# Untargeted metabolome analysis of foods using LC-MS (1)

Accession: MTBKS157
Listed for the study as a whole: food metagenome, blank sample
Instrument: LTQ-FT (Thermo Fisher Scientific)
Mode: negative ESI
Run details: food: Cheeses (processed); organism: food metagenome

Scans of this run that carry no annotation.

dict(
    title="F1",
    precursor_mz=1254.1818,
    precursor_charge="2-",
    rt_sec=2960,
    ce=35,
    mzs=[358.228, 408.270, 473.296, 893.501, 894.600, 1060.603, 1061.713, 1104.562, 1105.554, 1191.614, 1192.703, 1208.935, 1210.119, 1210.914, 1223.153, 1232.083, 1235.609, 1236.695],
    intensities=[2, 3, 3, 5, 6, 3, 2, 5, 4, 2, 2, 2, 43, 2, 2, 100, 21, 14]
)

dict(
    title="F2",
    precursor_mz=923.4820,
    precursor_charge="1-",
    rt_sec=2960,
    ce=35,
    mzs=[323.276, 339.273, 340.320, 436.390, 450.432, 468.292, 486.393, 565.204, 566.312, 582.386, 583.452, 600.469, 679.496, 713.447, 748.553, 792.387, 905.517, 906.456],
    intensities=[11, 13, 11, 3, 2, 100, 11, 2, 4, 38, 6, 3, 8, 7, 14, 20, 27, 38]
)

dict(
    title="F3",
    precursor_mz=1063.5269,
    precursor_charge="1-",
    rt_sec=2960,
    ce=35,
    mzs=[776.575, 889.585, 931.605, 957.553, 959.460, 973.719, 983.519, 985.602, 1001.635, 1003.443, 1019.521, 1027.506, 1045.385],
    intensities=[7, 17, 4, 1, 6, 1, 100, 1, 8, 1, 3, 2, 33]
)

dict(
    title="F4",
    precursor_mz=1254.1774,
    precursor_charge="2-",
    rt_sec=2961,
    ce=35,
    mzs=[894.637, 1210.455, 1223.349, 1232.389, 1236.610],
    intensities=[1, 40, 1, 100, 4]
)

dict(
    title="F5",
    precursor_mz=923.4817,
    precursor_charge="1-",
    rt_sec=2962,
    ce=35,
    mzs=[323.317, 337.204, 339.248, 340.295, 436.178, 468.291, 486.301, 565.546, 566.439, 582.465, 583.376, 600.429, 679.281, 713.579, 748.416, 792.421, 905.454, 906.443],
    intensities=[9, 3, 16, 12, 3, 100, 14, 6, 5, 40, 6, 3, 11, 7, 19, 20, 31, 46]
)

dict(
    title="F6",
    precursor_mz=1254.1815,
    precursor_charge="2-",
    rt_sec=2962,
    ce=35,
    mzs=[1104.684, 1210.149, 1232.098, 1232.720, 1235.639, 1236.603],
    intensities=[2, 48, 100, 2, 4, 5]
)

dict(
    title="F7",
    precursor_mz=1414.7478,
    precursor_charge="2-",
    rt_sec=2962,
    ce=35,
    mzs=[653.587, 762.444, 972.561, 973.640, 989.912, 1062.346, 1215.003, 1283.544, 1286.674, 1297.272, 1384.790, 1392.800, 1396.549, 1397.738, 1400.095, 1894.167, 1962.455, 1979.232],
    intensities=[12, 23, 100, 24, 16, 17, 20, 14, 10, 10, 17, 29, 66, 55, 10, 69, 15, 12]
)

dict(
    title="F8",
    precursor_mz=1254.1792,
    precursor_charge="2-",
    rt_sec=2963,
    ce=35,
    mzs=[1210.438, 1232.352, 1236.514],
    intensities=[41, 100, 1]
)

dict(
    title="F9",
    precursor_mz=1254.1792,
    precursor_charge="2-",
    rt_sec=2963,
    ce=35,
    mzs=[390.483, 408.310, 473.260, 584.259, 683.547, 779.682, 893.573, 894.604, 895.532, 1060.715, 1104.542, 1105.665, 1210.382, 1232.362, 1235.530, 1236.726, 1843.756, 1995.471],
    intensities=[7, 12, 14, 8, 7, 7, 37, 25, 11, 32, 30, 8, 10, 24, 100, 79, 6, 20]
)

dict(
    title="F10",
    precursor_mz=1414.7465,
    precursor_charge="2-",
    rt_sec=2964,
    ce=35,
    mzs=[455.380, 762.471, 875.582, 955.628, 972.573, 989.636, 1032.751, 1125.850, 1214.375, 1269.778, 1297.472, 1367.672, 1384.787, 1392.711, 1396.784, 1397.681, 1988.796, 1996.791],
    intensities=[6, 15, 9, 24, 20, 8, 6, 9, 8, 13, 12, 12, 13, 8, 7, 24, 100, 13]
)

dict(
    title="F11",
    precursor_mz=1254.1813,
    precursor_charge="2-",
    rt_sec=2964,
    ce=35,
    mzs=[1210.157, 1232.101, 1235.555, 1236.578],
    intensities=[47, 100, 3, 2]
)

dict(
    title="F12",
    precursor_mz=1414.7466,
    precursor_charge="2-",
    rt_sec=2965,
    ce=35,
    mzs=[522.528, 684.267, 875.846, 955.635, 972.626, 973.400, 989.854, 1083.615, 1147.986, 1214.730, 1247.626, 1354.482, 1385.667, 1386.357, 1396.767, 1397.640, 1398.460, 1945.202],
    intensities=[21, 23, 45, 34, 92, 100, 44, 20, 24, 23, 36, 44, 55, 32, 93, 50, 39, 22]
)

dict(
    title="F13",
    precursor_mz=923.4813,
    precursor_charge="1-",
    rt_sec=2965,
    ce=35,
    mzs=[323.229, 339.288, 340.271, 468.302, 469.427, 486.327, 566.314, 582.394, 583.372, 679.299, 713.516, 748.438, 749.577, 792.403, 793.418, 905.511, 906.482, 907.431],
    intensities=[9, 13, 15, 100, 22, 11, 6, 30, 19, 10, 5, 12, 6, 18, 7, 26, 49, 19]
)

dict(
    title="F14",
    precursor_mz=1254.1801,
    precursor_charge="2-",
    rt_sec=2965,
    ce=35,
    mzs=[1210.416, 1232.351],
    intensities=[40, 100]
)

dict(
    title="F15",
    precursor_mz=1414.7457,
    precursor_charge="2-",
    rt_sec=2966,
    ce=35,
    mzs=[455.476, 661.246, 762.471, 793.248, 876.776, 972.648, 973.561, 1039.612, 1083.709, 1195.465, 1214.982, 1251.486, 1370.865, 1384.545, 1393.090, 1396.798, 1397.549, 1957.718],
    intensities=[11, 23, 50, 17, 18, 100, 9, 17, 13, 11, 29, 12, 20, 37, 52, 31, 32, 99]
)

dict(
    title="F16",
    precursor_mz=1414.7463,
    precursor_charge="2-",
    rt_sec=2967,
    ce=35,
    mzs=[762.341, 875.222, 956.491, 972.643, 973.622, 990.878, 1083.230, 1083.843, 1215.770, 1247.769, 1276.681, 1297.862, 1384.424, 1385.986, 1397.648, 1398.865, 1400.948, 1996.187],
    intensities=[20, 20, 43, 100, 21, 23, 25, 53, 45, 24, 29, 38, 37, 40, 78, 24, 19, 80]
)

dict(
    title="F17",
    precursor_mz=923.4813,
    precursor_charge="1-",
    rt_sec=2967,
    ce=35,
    mzs=[323.264, 339.218, 340.306, 468.293, 469.418, 486.439, 566.323, 582.369, 583.408, 679.313, 713.438, 748.467, 749.401, 792.379, 793.382, 905.495, 906.442, 907.458],
    intensities=[8, 14, 14, 100, 22, 11, 5, 27, 14, 6, 5, 12, 4, 17, 6, 23, 47, 16]
)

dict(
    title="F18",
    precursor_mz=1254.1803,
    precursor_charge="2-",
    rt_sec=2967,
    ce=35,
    mzs=[408.435, 473.291, 555.372, 714.515, 875.747, 893.631, 894.568, 895.560, 1060.615, 1061.561, 1104.556, 1105.528, 1210.189, 1211.156, 1212.584, 1232.076, 1235.715, 1236.735],
    intensities=[3, 3, 1, 1, 2, 4, 7, 3, 3, 3, 8, 4, 55, 2, 1, 100, 29, 12]
)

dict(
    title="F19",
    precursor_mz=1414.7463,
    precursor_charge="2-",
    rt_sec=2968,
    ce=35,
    mzs=[587.477, 593.555, 762.316, 955.794, 972.752, 1096.436, 1198.076, 1214.818, 1268.152, 1269.899, 1297.826, 1366.809, 1367.631, 1383.397, 1396.178, 1397.027, 1986.905, 1988.624],
    intensities=[17, 8, 19, 18, 44, 26, 9, 12, 7, 17, 12, 9, 8, 9, 24, 23, 100, 11]
)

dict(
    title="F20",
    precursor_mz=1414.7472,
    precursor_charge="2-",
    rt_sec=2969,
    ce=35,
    mzs=[762.482, 956.747, 972.647, 973.610, 989.830, 1083.706, 1100.731, 1212.364, 1214.418, 1215.694, 1298.583, 1300.558, 1301.611, 1327.966, 1384.617, 1385.693, 1397.610, 1981.126],
    intensities=[87, 32, 100, 97, 28, 33, 19, 24, 23, 50, 23, 24, 19, 19, 25, 48, 100, 25]
)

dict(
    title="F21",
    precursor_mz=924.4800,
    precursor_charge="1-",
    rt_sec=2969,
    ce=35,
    mzs=[323.148, 339.249, 340.260, 468.337, 469.307, 486.391, 566.357, 582.392, 583.368, 679.352, 713.408, 748.475, 749.497, 792.417, 793.508, 905.657, 906.548, 907.602],
    intensities=[11, 14, 15, 100, 24, 10, 8, 32, 15, 7, 7, 13, 6, 16, 7, 30, 48, 20]
)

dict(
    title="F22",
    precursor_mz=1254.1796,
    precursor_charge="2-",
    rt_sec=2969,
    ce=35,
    mzs=[358.239, 390.344, 408.408, 473.405, 779.225, 893.548, 894.734, 933.580, 1055.612, 1056.786, 1104.661, 1105.589, 1191.402, 1209.967, 1232.114, 1235.639, 1236.586, 1965.798],
    intensities=[7, 10, 14, 10, 8, 19, 11, 7, 10, 7, 29, 8, 7, 16, 51, 100, 24, 15]
)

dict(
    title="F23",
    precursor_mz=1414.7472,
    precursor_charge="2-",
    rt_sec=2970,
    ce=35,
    mzs=[762.490, 875.467, 955.769, 958.722, 972.657, 989.624, 1015.854, 1058.000, 1229.871, 1366.923, 1367.841, 1379.603, 1384.026, 1395.937, 1396.692, 1397.810, 1978.342, 1993.952],
    intensities=[13, 23, 59, 10, 100, 21, 17, 17, 10, 12, 14, 14, 46, 29, 35, 20, 12, 18]
)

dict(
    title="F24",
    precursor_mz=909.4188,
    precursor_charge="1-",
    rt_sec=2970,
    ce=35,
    mzs=[340.336, 830.541, 847.489, 848.448, 891.433, 892.466],
    intensities=[1, 2, 83, 100, 28, 38]
)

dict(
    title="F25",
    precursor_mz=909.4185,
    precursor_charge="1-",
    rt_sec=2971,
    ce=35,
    mzs=[340.233, 830.492, 847.449, 848.451, 850.490, 891.464, 892.441],
    intensities=[2, 2, 45, 100, 2, 16, 40]
)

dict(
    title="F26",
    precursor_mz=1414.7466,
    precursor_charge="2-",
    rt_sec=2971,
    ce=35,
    mzs=[469.087, 722.116, 762.523, 875.666, 955.797, 972.423, 989.818, 994.632, 1208.494, 1214.714, 1256.900, 1377.948, 1383.916, 1384.943, 1396.873, 1397.757, 1818.163, 1929.539],
    intensities=[11, 17, 18, 30, 17, 100, 12, 7, 21, 11, 11, 8, 49, 11, 33, 36, 9, 10]
)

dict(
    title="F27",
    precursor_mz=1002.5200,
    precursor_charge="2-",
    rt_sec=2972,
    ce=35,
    mzs=[374.172, 489.323, 626.036, 626.729, 733.368, 735.424, 744.122, 793.668, 799.914, 837.538, 889.393, 890.258, 937.602, 981.714, 984.522, 994.003, 1470.732, 1471.910],
    intensities=[21, 15, 11, 7, 24, 11, 12, 9, 12, 17, 11, 9, 8, 25, 100, 9, 17, 10]
)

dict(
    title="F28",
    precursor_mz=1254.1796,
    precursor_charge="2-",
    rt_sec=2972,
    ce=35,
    mzs=[1210.878, 1232.742],
    intensities=[36, 100]
)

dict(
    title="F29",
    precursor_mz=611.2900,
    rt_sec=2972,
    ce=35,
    mzs=[324.274, 437.392, 479.538, 505.492, 507.376, 531.411, 549.417, 551.284, 575.380, 593.305],
    intensities=[1, 2, 1, 2, 60, 100, 15, 5, 4, 7]
)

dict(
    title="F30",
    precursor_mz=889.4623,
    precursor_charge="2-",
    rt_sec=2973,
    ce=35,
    mzs=[867.467],
    intensities=[100]
)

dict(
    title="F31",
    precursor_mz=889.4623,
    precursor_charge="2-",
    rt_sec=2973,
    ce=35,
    mzs=[867.709],
    intensities=[100]
)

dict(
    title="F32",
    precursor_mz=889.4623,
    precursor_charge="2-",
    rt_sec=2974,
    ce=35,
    mzs=[867.754, 868.606],
    intensities=[100, 8]
)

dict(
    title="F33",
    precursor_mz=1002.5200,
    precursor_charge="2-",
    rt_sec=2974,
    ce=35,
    mzs=[374.160, 471.367, 489.388, 626.418, 715.460, 720.448, 733.460, 735.135, 755.488, 756.364, 777.438, 793.532, 837.384, 915.523, 940.598, 981.676, 984.519, 994.017],
    intensities=[11, 3, 11, 18, 6, 3, 23, 3, 3, 2, 7, 6, 16, 3, 5, 2, 100, 2]
)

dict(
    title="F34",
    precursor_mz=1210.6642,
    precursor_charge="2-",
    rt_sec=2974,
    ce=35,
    mzs=[1166.674, 1188.583, 1189.206],
    intensities=[45, 100, 5]
)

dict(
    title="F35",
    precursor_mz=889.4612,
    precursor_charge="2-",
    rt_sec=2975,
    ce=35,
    mzs=[867.704],
    intensities=[100]
)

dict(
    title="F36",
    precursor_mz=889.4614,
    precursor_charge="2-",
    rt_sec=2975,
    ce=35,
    mzs=[867.516],
    intensities=[100]
)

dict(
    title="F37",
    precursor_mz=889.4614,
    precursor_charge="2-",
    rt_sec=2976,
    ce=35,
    mzs=[867.857],
    intensities=[100]
)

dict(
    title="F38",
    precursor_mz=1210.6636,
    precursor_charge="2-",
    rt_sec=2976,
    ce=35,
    mzs=[1166.677, 1188.633],
    intensities=[40, 100]
)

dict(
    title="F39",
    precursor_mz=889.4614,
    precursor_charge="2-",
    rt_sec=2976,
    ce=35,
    mzs=[868.160, 869.035],
    intensities=[100, 3]
)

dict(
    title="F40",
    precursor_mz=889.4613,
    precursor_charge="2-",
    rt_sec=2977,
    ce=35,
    mzs=[867.737],
    intensities=[100]
)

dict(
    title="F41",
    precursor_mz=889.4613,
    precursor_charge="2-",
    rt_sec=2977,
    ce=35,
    mzs=[867.477],
    intensities=[100]
)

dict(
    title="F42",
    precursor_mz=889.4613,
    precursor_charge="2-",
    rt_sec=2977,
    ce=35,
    mzs=[867.860],
    intensities=[100]
)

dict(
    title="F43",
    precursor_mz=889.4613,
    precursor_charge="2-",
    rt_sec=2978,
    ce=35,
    mzs=[868.194, 869.033],
    intensities=[100, 2]
)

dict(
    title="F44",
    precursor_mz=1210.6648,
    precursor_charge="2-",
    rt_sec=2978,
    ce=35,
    mzs=[1166.657, 1188.623],
    intensities=[44, 100]
)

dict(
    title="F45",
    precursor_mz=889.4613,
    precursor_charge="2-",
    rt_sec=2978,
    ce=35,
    mzs=[868.232],
    intensities=[100]
)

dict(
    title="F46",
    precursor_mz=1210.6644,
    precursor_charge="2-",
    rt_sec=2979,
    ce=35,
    mzs=[1166.934, 1188.859],
    intensities=[42, 100]
)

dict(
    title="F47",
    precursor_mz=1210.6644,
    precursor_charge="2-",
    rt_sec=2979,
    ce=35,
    mzs=[445.077, 558.633, 630.923, 641.454, 645.547, 755.361, 772.332, 855.591, 940.498, 966.683, 1191.680, 1192.552, 1749.621, 1936.866, 1975.008, 1982.284, 1993.774, 1999.855],
    intensities=[2, 5, 2, 2, 6, 2, 4, 11, 3, 3, 6, 4, 2, 49, 1, 2, 2, 100]
)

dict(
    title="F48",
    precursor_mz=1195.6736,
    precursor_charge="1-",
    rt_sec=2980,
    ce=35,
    mzs=[1151.667],
    intensities=[100]
)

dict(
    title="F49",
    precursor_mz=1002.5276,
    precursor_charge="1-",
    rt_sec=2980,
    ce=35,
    mzs=[357.288, 374.271, 489.471, 494.486, 512.441, 608.733, 626.372, 627.460, 715.404, 733.485, 777.457, 778.500, 793.685, 837.419, 940.112, 940.726, 958.802, 984.571],
    intensities=[3, 23, 6, 2, 3, 2, 18, 2, 7, 24, 3, 2, 9, 22, 3, 6, 3, 100]
)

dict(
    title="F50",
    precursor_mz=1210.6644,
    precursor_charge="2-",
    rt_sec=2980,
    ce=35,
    mzs=[1166.956, 1188.347, 1188.958, 1991.438],
    intensities=[43, 7, 100, 5]
)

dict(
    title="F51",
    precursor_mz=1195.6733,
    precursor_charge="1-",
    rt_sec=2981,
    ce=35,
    mzs=[1107.779, 1151.660],
    intensities=[1, 100]
)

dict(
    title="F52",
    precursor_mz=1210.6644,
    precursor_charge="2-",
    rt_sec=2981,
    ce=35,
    mzs=[418.455, 446.424, 573.063, 841.810, 855.796, 866.548, 998.017, 1166.713, 1188.683, 1189.314, 1191.197, 1192.658, 1897.334, 1920.792, 1939.631, 1956.096, 1971.178, 1972.669],
    intensities=[3, 3, 3, 4, 3, 5, 3, 37, 44, 7, 3, 14, 5, 3, 2, 67, 100, 4]
)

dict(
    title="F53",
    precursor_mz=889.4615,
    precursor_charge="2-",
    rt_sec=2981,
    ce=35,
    mzs=[868.835],
    intensities=[100]
)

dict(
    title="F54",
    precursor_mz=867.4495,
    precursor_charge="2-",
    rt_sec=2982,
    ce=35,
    mzs=[473.293, 724.419, 753.031, 836.673, 845.643],
    intensities=[1, 3, 2, 2, 100]
)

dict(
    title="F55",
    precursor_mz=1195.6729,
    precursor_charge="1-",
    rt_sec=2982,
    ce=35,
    mzs=[1020.535, 1151.620],
    intensities=[1, 100]
)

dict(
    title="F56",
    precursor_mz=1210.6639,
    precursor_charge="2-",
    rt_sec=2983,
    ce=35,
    mzs=[642.651, 645.445, 838.414, 855.725, 872.380, 986.690, 1094.648, 1099.756, 1113.738, 1131.143, 1165.295, 1192.365, 1193.930, 1783.386, 1907.203, 1979.445, 1985.355, 1986.589],
    intensities=[23, 49, 23, 35, 73, 22, 33, 26, 34, 73, 100, 34, 61, 12, 15, 16, 18, 52]
)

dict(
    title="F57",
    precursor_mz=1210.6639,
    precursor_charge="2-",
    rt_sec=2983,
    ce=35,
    mzs=[1166.896, 1188.839, 1189.611],
    intensities=[38, 100, 2]
)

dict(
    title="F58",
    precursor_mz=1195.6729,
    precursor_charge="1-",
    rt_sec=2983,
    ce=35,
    mzs=[865.523, 1020.589, 1151.681, 1152.639],
    intensities=[1, 1, 100, 53]
)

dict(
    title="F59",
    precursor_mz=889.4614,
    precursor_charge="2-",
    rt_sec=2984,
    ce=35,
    mzs=[868.744, 869.550],
    intensities=[100, 4]
)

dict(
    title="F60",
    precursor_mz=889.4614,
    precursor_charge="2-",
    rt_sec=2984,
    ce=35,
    mzs=[868.821],
    intensities=[100]
)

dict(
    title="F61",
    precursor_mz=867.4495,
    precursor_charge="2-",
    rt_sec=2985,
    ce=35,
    mzs=[473.218, 724.507, 725.129, 753.016, 836.448, 845.639, 846.777, 1089.621],
    intensities=[1, 2, 1, 2, 2, 100, 1, 1]
)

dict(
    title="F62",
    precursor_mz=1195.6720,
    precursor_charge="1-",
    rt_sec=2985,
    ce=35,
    mzs=[865.676, 1151.658, 1152.638],
    intensities=[1, 100, 56]
)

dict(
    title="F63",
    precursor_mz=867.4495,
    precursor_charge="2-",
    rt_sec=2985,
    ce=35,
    mzs=[473.254, 724.569, 753.111, 836.784, 845.714, 858.680],
    intensities=[1, 2, 3, 2, 100, 1]
)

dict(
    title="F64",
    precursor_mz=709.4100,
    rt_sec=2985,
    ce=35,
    mzs=[354.294, 586.362, 610.302, 613.085, 613.985, 626.401, 657.291, 659.893, 668.921, 669.822, 678.310, 691.164, 691.849, 699.850],
    intensities=[3, 3, 4, 14, 1, 4, 8, 7, 100, 4, 2, 5, 2, 1]
)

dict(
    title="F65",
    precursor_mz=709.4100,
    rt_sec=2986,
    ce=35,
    mzs=[354.132, 612.867, 614.286, 668.935, 669.626, 691.011, 699.875],
    intensities=[2, 7, 4, 100, 8, 11, 11]
)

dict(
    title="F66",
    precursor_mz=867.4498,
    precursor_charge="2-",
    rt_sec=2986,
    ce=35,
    mzs=[358.206, 473.237, 724.477, 753.078, 836.711, 845.554, 846.206, 858.595],
    intensities=[1, 1, 2, 3, 3, 100, 25, 2]
)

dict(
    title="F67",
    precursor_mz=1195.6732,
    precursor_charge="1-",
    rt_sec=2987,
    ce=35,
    mzs=[1151.679, 1152.725],
    intensities=[100, 51]
)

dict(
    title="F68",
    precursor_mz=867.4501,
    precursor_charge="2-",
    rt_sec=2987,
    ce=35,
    mzs=[724.661, 753.042, 836.674, 845.650, 858.497],
    intensities=[3, 3, 2, 100, 1]
)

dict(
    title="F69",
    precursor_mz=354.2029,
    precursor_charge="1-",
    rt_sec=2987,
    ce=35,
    mzs=[127.866, 130.067, 179.118, 180.173, 223.099, 292.295, 310.320],
    intensities=[1, 12, 2, 3, 100, 1, 14]
)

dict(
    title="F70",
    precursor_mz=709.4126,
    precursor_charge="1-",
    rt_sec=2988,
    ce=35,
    mzs=[612.994, 656.968, 660.142, 661.054, 668.908, 669.572, 677.931, 690.791, 691.500, 700.014],
    intensities=[5, 7, 4, 1, 100, 16, 1, 7, 2, 5]
)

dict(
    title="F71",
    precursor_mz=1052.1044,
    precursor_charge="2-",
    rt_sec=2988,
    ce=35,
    mzs=[439.386, 683.421, 767.203, 784.747, 793.813, 823.303, 849.383, 868.199, 880.349, 889.266, 1031.379, 1043.863, 1321.712, 1458.830, 1569.877, 1570.838, 1664.780, 1665.882],
    intensities=[16, 19, 27, 19, 29, 14, 18, 12, 31, 100, 72, 29, 15, 13, 21, 21, 19, 17]
)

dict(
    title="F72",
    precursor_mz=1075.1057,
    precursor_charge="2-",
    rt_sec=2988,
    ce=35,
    mzs=[622.349, 677.260, 740.490, 791.729, 852.219, 960.471, 971.392, 994.386, 995.664, 1013.416, 1028.366, 1031.625, 1034.794, 1045.706, 1052.704, 1056.916, 1057.593, 1285.650],
    intensities=[15, 16, 14, 10, 11, 10, 15, 9, 31, 34, 15, 58, 9, 10, 25, 32, 100, 9]
)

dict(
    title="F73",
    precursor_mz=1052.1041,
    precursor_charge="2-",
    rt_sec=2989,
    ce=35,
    mzs=[439.399, 683.474, 740.576, 766.911, 784.773, 793.679, 832.075, 849.400, 880.313, 889.231, 1031.392, 1043.653, 1321.693, 1458.858, 1569.829, 1570.694, 1664.877, 1665.926],
    intensities=[16, 17, 16, 18, 40, 27, 20, 19, 41, 91, 100, 18, 20, 14, 32, 23, 40, 13]
)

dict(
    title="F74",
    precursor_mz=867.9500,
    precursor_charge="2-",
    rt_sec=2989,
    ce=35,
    mzs=[473.364, 724.709, 753.122, 836.727, 845.662, 846.598, 858.680],
    intensities=[1, 2, 4, 2, 100, 4, 1]
)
